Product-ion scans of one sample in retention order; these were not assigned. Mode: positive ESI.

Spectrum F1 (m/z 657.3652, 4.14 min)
     mass abundance
-------------------
  657.367       100

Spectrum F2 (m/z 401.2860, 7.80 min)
     mass abundance
-------------------
  239.236         1
  296.292        48
  297.295        14
  298.298         2
  401.286       100

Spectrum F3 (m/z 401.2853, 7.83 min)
     mass abundance
-------------------
   95.088         3
  124.989         2
  133.085         2
  151.096         7
  152.100         2
  296.292        98
  297.295        32
  298.297         5
  319.280         2
  399.173         2
  401.285       100

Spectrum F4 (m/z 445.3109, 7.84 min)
     mass abundance
-------------------
  142.937         8
  383.155         5
  401.167         4
  419.174         4
  443.204        23
  445.311       100

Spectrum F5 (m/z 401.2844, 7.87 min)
     mass abundance
-------------------
  151.096         9
  296.292        77
  297.294        21
  298.299         5
  401.285       100

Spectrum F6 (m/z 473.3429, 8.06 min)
     mass abundance
-------------------
  115.966         6
  213.932         5
  473.344       100

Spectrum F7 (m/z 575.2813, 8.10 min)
     mass abundance
-------------------
  455.334        10
  456.337         7
  495.321         5
  575.281       100

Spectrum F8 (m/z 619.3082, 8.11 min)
     mass abundance
-------------------
  499.357         4
  500.353         2
  619.308       100

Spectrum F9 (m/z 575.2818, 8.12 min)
     mass abundance
-------------------
  177.110         5
  327.197         6
  455.332         7
  456.333         5
  575.279       100

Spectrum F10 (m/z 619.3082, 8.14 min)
     mass abundance
-------------------
  499.354         8
  500.365         6
  539.353         2
  619.308       100

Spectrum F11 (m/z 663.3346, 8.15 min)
     mass abundance
-------------------
  371.160         2
  543.379         5
  544.386         3
  563.397         2
  663.335       100

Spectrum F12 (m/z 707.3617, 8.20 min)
     mass abundance
-------------------
  587.408         6
  605.425         5
  606.424         6
  607.424         7
  707.362       100

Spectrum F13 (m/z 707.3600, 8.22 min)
     mass abundance
-------------------
  177.112         3
  257.241         4
  587.416         3
  605.425         4
  606.425         3
  707.360       100

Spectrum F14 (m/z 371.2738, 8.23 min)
     mass abundance
-------------------
  310.307         4
  371.275       100

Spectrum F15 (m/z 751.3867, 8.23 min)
     mass abundance
-------------------
  133.085         4
  649.450         7
  650.441         6
  651.449         9
  751.386       100

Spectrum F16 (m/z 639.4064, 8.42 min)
     mass abundance
-------------------
  639.405       100

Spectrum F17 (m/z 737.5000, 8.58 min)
     mass abundance
-------------------
  737.500       100

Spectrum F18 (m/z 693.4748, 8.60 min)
     mass abundance
-------------------
  693.476       100

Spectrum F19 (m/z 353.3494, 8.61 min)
     mass abundance
-------------------
  324.326         8
  353.350       100

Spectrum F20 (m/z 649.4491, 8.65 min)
     mass abundance
-------------------
  649.449       100

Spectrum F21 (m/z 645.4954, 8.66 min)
     mass abundance
-------------------
  133.085       100
  177.112        90
  257.243        23
  565.314        21

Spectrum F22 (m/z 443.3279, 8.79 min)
     mass abundance
-------------------
  309.269         5
  385.286         6
  443.331       100

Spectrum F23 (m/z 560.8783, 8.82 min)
     mass abundance
-------------------
  124.081        18
  133.085       100
  144.076        53
  155.100        19
  166.087        54
  177.110        38
  188.100        18
  210.114        15
  221.134        29
  261.212        17
  289.153        19
  333.188        21
  377.209        25
  399.271        16
  419.232        25

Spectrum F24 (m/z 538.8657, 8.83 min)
     mass abundance
-------------------
  122.062        20
  133.085       100
  144.075        77
  155.097        20
  166.088        36
  177.111        81
  210.113        23
  283.259        23
  289.159        55
  333.185        49
  334.191        20
  340.317        64
  375.201        18
  377.210        21
  378.216        16
  419.224        20
  443.335        22
  523.262        27

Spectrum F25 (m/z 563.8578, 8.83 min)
     mass abundance
-------------------
  133.086         6
  144.075         6
  166.089         8
  177.111        13
  561.395        23
  563.857       100

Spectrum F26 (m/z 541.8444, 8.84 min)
     mass abundance
-------------------
  133.084         6
  144.075         9
  166.089         8
  177.111         7
  221.138         6
  289.160         7
  333.181         5
  340.317         6
  375.196         3
  377.215         4
  538.830         4
  541.843       100

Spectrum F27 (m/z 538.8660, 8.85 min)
     mass abundance
-------------------
  102.069        24
  124.079        43
  133.085        79
  144.074       100
  155.093        20
  166.086        52
  177.110        97
  188.099        40
  221.135        34
  289.155        38
  331.169        19
  333.183        30
  340.323        44
  377.210        38
  419.224        19
  421.229        24
  525.291        22

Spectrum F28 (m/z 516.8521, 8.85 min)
     mass abundance
-------------------
  102.065        21
  133.085        81
  144.074        68
  155.096        19
  166.089        42
  177.109       100
  188.106        26
  199.096        17
  221.134        36
  232.128        27
  289.158        52
  333.185        87
  334.178        24
  375.202        38
  377.212        72
  399.265        24
  481.260        24
  514.353        19

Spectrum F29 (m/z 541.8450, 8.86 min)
     mass abundance
-------------------
  133.085         6
  144.075         5
  177.111         6
  188.101         4
  289.163         4
  340.319         4
  375.191         4
  377.211         5
  419.225         4
  539.330         5
  541.845       100

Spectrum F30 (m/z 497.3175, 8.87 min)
     mass abundance
-------------------
  133.086         6
  144.076         7
  166.089         4
  175.092         1
  177.110         5
  221.136         2
  289.158         4
  333.184         5
  377.213         4
  378.210         2
  391.197         1
  421.237         2
  427.206         2
  481.258         2
  482.272         2
  494.302         2
  494.808         2
  497.316       100

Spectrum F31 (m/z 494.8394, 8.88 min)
     mass abundance
-------------------
  131.069        13
  133.085       100
  144.076        68
  166.088        43
  177.109        72
  188.102        20
  210.110        15
  221.135        17
  289.162        18
  333.186        57
  377.211        41
  378.211        13
  385.249        14
  399.271        17
  419.224        17
  443.297        14
  463.252        20
  481.258        31

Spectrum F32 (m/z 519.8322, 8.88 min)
     mass abundance
-------------------
  133.085         6
  162.986         7
  166.088         7
  177.112         5
  210.115         5
  221.137         7
  357.194         4
  359.208         6
  375.211         5
  377.208         5
  439.164         4
  516.315         4
  517.369        16
  519.833       100

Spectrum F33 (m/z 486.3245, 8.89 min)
     mass abundance
-------------------
  133.085        62
  134.088        38
  144.075        35
  155.095        35
  166.088        39
  177.111       100
  333.186        78
  375.193        41
  377.208        42
  399.266        42
  427.202        38
  481.261        75

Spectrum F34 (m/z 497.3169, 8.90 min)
     mass abundance
-------------------
  133.086         8
  144.076         6
  177.110         6
  188.103         3
  221.135         4
  289.160         2
  333.185         4
  377.208         3
  413.284         2
  419.219         2
  427.214         2
  428.207         2
  443.295         2
  463.246         2
  481.256         4
  494.296         2
  494.808         3
  497.316       100

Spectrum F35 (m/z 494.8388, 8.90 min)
     mass abundance
-------------------
  133.085        47
  134.087        27
  144.078        29
  166.089        52
  177.111       100
  188.102        18
  221.137        33
  277.089        16
  289.157        34
  331.172        17
  333.183        57
  334.185        22
  377.210        41
  419.228        22
  429.284        17
  463.252        16
  481.266        29

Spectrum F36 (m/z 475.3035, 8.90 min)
     mass abundance
-------------------
  133.084         8
  144.074         5
  166.088         4
  177.109         9
  289.158         4
  311.289         3
  331.179         2
  333.184         4
  335.197         2
  375.202         3
  376.205         2
  377.212         4
  415.272         2
  419.227         4
  472.292         3
  472.804         3
  473.339        11
  475.302       100

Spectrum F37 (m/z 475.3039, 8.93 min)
     mass abundance
-------------------
  131.069         2
  133.085         4
  144.076         7
  166.089         4
  177.111         8
  183.208         2
  289.163         3
  333.187         5
  334.191         2
  375.195         3
  377.218         4
  437.227         4
  438.237         2
  473.344         7
  475.303       100

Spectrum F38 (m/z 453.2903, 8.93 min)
     mass abundance
-------------------
  133.084         7
  144.074         9
  166.087         3
  177.113         3
  221.136         3
  289.159         3
  333.186         6
  377.215         5
  450.780         3
  451.296         3
  453.289       100

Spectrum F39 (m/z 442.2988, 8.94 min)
     mass abundance
-------------------
  133.084        81
  177.111        89
  289.160       100
  310.308        79
  377.213        68
  419.220        96

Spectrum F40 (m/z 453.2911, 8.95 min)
     mass abundance
-------------------
  133.084         5
  144.073         3
  177.108         7
  289.160         4
  333.185         5
  377.205         4
  437.230         3
  450.281         8
  453.290       100

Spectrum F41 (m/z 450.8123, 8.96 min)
     mass abundance
-------------------
  133.087        27
  144.075        13
  177.111        28
  233.066        13
  289.157        17
  369.293       100
  370.299        32

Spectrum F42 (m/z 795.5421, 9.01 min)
     mass abundance
-------------------
  795.543       100

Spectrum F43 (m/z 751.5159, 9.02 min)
     mass abundance
-------------------
  227.229         1
  751.516       100

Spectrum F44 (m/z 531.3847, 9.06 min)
     mass abundance
-------------------
  449.256        12
  531.382       100

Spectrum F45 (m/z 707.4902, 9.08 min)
     mass abundance
-------------------
  707.300         1
  707.489       100

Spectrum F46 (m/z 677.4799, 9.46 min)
     mass abundance
-------------------
  133.088         4
  677.476       100

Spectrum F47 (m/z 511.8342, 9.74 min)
     mass abundance
-------------------
  177.112        17
  397.264        16
  511.833       100

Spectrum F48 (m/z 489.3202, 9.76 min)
     mass abundance
-------------------
  133.085         8
  144.080         8
  166.088         5
  177.114         6
  221.138         6
  289.167         6
  333.184         6
  377.206         7
  481.263         7
  487.358         8
  489.318       100

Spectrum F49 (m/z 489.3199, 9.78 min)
     mass abundance
-------------------
  133.084         5
  144.075        13
  166.089         5
  333.183         5
  377.210         5
  482.260         6
  489.320       100

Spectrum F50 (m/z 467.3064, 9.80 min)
     mass abundance
-------------------
  144.075        11
  177.114        18
  333.190        18
  437.235        10
  463.238        13
  464.295        10
  467.305       100

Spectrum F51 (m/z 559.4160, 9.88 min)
     mass abundance
-------------------
  161.090         3
  559.415       100

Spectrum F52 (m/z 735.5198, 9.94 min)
     mass abundance
-------------------
  735.520       100

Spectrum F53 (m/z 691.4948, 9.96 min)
     mass abundance
-------------------
  133.085         2
  691.494       100

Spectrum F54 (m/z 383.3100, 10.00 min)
     mass abundance
-------------------
  324.366         5
  338.376        14
  350.375         7
  368.386        39
  383.310       100

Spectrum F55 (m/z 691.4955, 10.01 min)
     mass abundance
-------------------
  691.494       100

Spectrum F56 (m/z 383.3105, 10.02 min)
     mass abundance
-------------------
  109.104         5
  324.356         6
  338.378        23
  350.375         7
  368.386        32
  383.310       100

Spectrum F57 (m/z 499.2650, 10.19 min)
     mass abundance
-------------------
  142.937        19
  419.303         5
  496.829         8
  497.338         6
  499.265       100

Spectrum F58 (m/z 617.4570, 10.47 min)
     mass abundance
-------------------
  617.455       100

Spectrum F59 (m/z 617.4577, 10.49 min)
     mass abundance
-------------------
  617.458       100

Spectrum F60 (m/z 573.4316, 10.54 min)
     mass abundance
-------------------
  573.431       100

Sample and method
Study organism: Homo sapiens
Instrument: maXis
Health: no asthma
Material: child mattress dust
Data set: Mattress Dust
Repository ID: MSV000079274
